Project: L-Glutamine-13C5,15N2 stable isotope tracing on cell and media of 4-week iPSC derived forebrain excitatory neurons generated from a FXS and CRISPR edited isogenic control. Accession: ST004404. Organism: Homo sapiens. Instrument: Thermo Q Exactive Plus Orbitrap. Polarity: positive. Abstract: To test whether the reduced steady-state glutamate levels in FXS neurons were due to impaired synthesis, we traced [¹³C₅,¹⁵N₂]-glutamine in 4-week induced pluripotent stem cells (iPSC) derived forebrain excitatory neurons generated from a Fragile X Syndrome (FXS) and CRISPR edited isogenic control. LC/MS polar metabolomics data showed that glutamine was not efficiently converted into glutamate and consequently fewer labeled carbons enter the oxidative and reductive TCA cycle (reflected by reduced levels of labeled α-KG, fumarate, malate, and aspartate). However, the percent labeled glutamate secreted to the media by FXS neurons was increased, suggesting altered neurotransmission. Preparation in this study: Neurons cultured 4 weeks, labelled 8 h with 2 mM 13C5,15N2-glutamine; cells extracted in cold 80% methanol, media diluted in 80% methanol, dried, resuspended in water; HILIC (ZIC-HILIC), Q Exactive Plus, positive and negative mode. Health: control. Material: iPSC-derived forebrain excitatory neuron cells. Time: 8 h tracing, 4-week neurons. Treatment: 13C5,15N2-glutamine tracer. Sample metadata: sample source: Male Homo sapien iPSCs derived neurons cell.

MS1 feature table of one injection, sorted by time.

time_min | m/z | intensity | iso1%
11.84 | 240.142 | 4.2e4 | -
11.87 | 186.944 | 2.8e5 | -
11.87 | 398.232 | 5.3e4 | -
11.89 | 202.922 | 1.0e5 | -
11.89 | 168.946 | 9.4e4 | -
11.89 | 178.036 | 4.9e4 | -
11.92 | 353.192 | 2.8e5 | -
11.92 | 153.066 | 6.0e4 | -
11.92 | 182.118 | 5.9e4 | -
11.92 | 107.071 | 4.6e4 | -
11.92 | 222.149 | 4.4e4 | -
11.92 | 164.093 | 4.3e4 | -
11.94 | 144.928 | 3.4e5 | -
11.94 | 120.973 | 2.0e5 | -
11.94 | 163.033 | 8.2e4 | -
11.94 | 202.918 | 7.7e4 | -
11.94 | 212.165 | 4.9e4 | -
11.97 | 166.123 | 5.2e4 | -
11.97 | 280.984 | 5.2e4 | -
11.97 | 314.269 | 5.1e4 | -
11.97 | 209.165 | 4.6e4 | -
11.97 | 183.975 | 4.2e4 | -
11.99 | 226.936 | 1.2e5 | -
11.99 | 181.031 | 9.8e4 | -
11.99 | 274.910 | 7.2e4 | -
11.99 | 225.196 | 3.8e4 | -
11.99 | 83.050 | 3.7e4 | -
11.99 | 96.064 | 3.6e4 | -
12.01 | 215.158 | 6.5e4 | -
12.01 | 161.092 | 6.2e4 | -
12.01 | 150.027 | 5.4e4 | -
12.01 | 185.184 | 5.0e4 | -
12.01 | 157.989 | 4.9e4 | -
12.01 | 297.242 | 4.8e4 | -
12.01 | 135.081 | 4.2e4 | -
12.01 | 96.958 | 3.5e4 | -
12.04 | 400.244 | 8.3e4 | -
12.04 | 182.093 | 6.7e4 | -
12.04 | 133.076 | 5.7e4 | -
12.04 | 186.912 | 5.3e4 | -
12.04 | 250.892 | 4.3e4 | -
12.06 | 136.950 | 8.9e4 | -
12.06 | 89.060 | 6.9e4 | -
12.06 | 219.989 | 6.8e4 | -
12.06 | 105.070 | 6.5e4 | -
12.06 | 182.024 | 6.1e4 | -
12.06 | 326.280 | 6.1e4 | -
12.06 | 221.023 | 5.9e4 | -
12.06 | 203.956 | 5.7e4 | -
12.06 | 186.149 | 5.0e4 | -
12.06 | 230.175 | 4.7e4 | -
12.09 | 202.108 | 6.8e4 | -
12.09 | 309.227 | 5.8e4 | -
12.09 | 258.243 | 5.1e4 | -
12.09 | 193.122 | 4.3e4 | -
12.11 | 144.982 | 6.8e5 | -
12.11 | 152.107 | 7.8e4 | -
12.11 | 154.123 | 7.3e4 | -
12.11 | 383.217 | 6.2e4 | -
12.11 | 398.265 | 6.2e4 | -
12.11 | 206.067 | 6.1e4 | -
12.11 | 174.149 | 4.9e4 | -
12.11 | 134.060 | 4.6e4 | -
12.11 | 228.123 | 3.7e4 | -
12.13 | 291.640 | 1.2e5 | -
12.13 | 138.068 | 8.4e4 | -
12.13 | 272.258 | 5.4e4 | -
12.13 | 182.081 | 5.2e4 | -
12.13 | 168.113 | 4.8e4 | -
12.13 | 203.184 | 4.8e4 | -
12.13 | 160.901 | 4.3e4 | -
12.13 | 285.200 | 4.3e4 | -
12.16 | 286.958 | 6.0e4 | -
12.16 | 142.142 | 5.8e4 | -
12.16 | 145.170 | 5.2e4 | -
12.16 | 232.181 | 4.3e4 | -
12.18 | 273.130 | 1.3e5 | -
12.18 | 97.085 | 8.5e4 | -
12.18 | 708.511 | 8.3e4 | -
12.18 | 167.090 | 7.0e4 | -
12.18 | 167.154 | 6.8e4 | -
12.18 | 96.056 | 5.7e4 | -
12.18 | 151.035 | 5.5e4 | -
12.18 | 122.060 | 4.7e4 | -
12.21 | 137.065 | 1.4e5 | -
12.21 | 187.108 | 8.8e4 | -
12.21 | 188.128 | 7.1e4 | -
12.21 | 211.108 | 6.8e4 | -
12.21 | 137.059 | 4.9e4 | -
12.23 | 251.171 | 4.5e5 | -
12.23 | 295.124 | 3.8e5 | -
12.23 | 295.150 | 2.4e5 | -
12.23 | 235.090 | 9.5e4 | -
12.23 | 251.201 | 9.4e4 | -
12.23 | 379.106 | 9.3e4 | -
12.23 | 313.122 | 9.3e4 | -
12.23 | 91.095 | 8.3e4 | -
12.23 | 354.137 | 6.4e4 | -
12.25 | 150.091 | 1.1e5 | -
12.25 | 453.343 | 9.3e4 | -
12.25 | 186.961 | 8.8e4 | -
12.25 | 185.165 | 6.9e4 | -
12.25 | 165.071 | 6.5e4 | -
12.25 | 335.104 | 6.4e4 | -
12.25 | 225.196 | 4.9e4 | -
12.28 | 70.066 | 5.8e5 | -
12.28 | 251.178 | 2.2e5 | -
12.28 | 286.310 | 8.7e4 | -
12.28 | 106.053 | 5.9e4 | -
12.30 | 234.153 | 7.3e5 | -
12.30 | 355.134 | 2.4e5 | -
12.30 | 251.131 | 2.0e5 | -
12.30 | 251.287 | 7.7e4 | -
12.30 | 429.279 | 6.6e4 | -
12.30 | 142.098 | 6.4e4 | -
12.30 | 144.077 | 6.1e4 | -
12.30 | 164.070 | 5.3e4 | -
12.30 | 99.100 | 4.9e4 | -
12.30 | 276.160 | 4.8e4 | -
12.33 | 89.108 | 4.8e5 | -
12.33 | 131.086 | 2.7e5 | -
12.33 | 289.116 | 2.2e5 | -
12.33 | 216.142 | 2.0e5 | -
12.33 | 277.157 | 1.4e5 | -
12.33 | 179.118 | 1.1e5 | -
12.33 | 277.176 | 1.0e5 | -
12.33 | 191.180 | 7.4e4 | -
12.33 | 175.123 | 6.7e4 | -
12.33 | 195.088 | 6.6e4 | -
12.33 | 178.036 | 6.6e4 | -
12.33 | 309.227 | 5.6e4 | -
12.33 | 112.089 | 5.3e4 | -
12.35 | 197.129 | 1.5e5 | -
12.35 | 167.118 | 1.2e5 | -
12.35 | 239.128 | 8.2e4 | -
12.35 | 237.164 | 7.9e4 | -
12.35 | 297.041 | 7.5e4 | -
12.35 | 388.181 | 6.6e4 | -
12.35 | 315.039 | 6.0e4 | -
12.35 | 314.269 | 5.6e4 | -
12.35 | 188.128 | 5.3e4 | -
12.37 | 252.157 | 6.0e5 | -
12.37 | 472.269 | 5.4e5 | 20
12.37 | 136.064 | 9.1e4 | -
12.37 | 237.196 | 9.0e4 | -
12.37 | 84.056 | 8.4e4 | -
12.37 | 126.128 | 8.1e4 | -
12.37 | 280.162 | 7.3e4 | -
12.37 | 130.162 | 5.7e4 | -
12.37 | 310.216 | 4.8e4 | -
12.40 | 329.137 | 9.8e4 | -
12.40 | 138.055 | 9.3e4 | -
12.40 | 194.154 | 7.5e4 | -
12.40 | 228.171 | 6.8e4 | -
12.40 | 290.269 | 6.2e4 | -
12.40 | 164.092 | 5.4e4 | -
12.42 | 251.135 | 2.7e5 | -
12.42 | 470.271 | 9.9e4 | -
12.42 | 168.102 | 7.7e4 | -
12.42 | 240.143 | 5.9e4 | -
12.45 | 360.168 | 1.6e5 | -
12.45 | 266.079 | 1.1e5 | -
12.45 | 127.123 | 8.6e4 | -
12.45 | 326.280 | 8.6e4 | -
12.45 | 545.249 | 8.5e4 | -
12.45 | 209.165 | 6.4e4 | -
12.45 | 189.123 | 5.6e4 | -
12.47 | 70.066 | 4.8e5 | -
12.47 | 216.123 | 4.2e5 | -
12.47 | 212.106 | 1.2e5 | -
12.47 | 444.237 | 8.1e4 | -
12.47 | 155.107 | 7.4e4 | -
12.47 | 97.065 | 7.0e4 | -
12.47 | 133.101 | 6.3e4 | -
12.50 | 147.106 | 4.8e5 | -
12.50 | 147.119 | 4.6e5 | -
12.50 | 499.253 | 1.2e5 | -
12.50 | 308.218 | 1.1e5 | -
12.50 | 178.059 | 7.6e4 | -
12.50 | 251.055 | 7.1e4 | -
12.50 | 85.065 | 7.0e4 | -
12.50 | 284.961 | 6.4e4 | -
12.50 | 251.290 | 6.2e4 | -
12.50 | 363.046 | 6.0e4 | -
12.50 | 206.190 | 5.3e4 | -
12.50 | 160.116 | 5.3e4 | -
12.52 | 147.100 | 2.0e5 | -
12.52 | 673.344 | 1.9e5 | 43
12.52 | 477.271 | 1.6e5 | -
12.52 | 84.084 | 1.5e5 | -
12.52 | 214.099 | 1.4e5 | -
12.52 | 198.124 | 1.2e5 | -
12.54 | 359.164 | 7.9e5 | -
12.54 | 112.076 | 3.8e5 | -
12.54 | 101.108 | 3.4e5 | -
12.54 | 207.051 | 2.3e5 | -
12.54 | 483.276 | 2.0e5 | -
12.54 | 155.127 | 1.8e5 | -
12.54 | 435.147 | 1.6e5 | -
12.54 | 521.234 | 1.5e5 | -
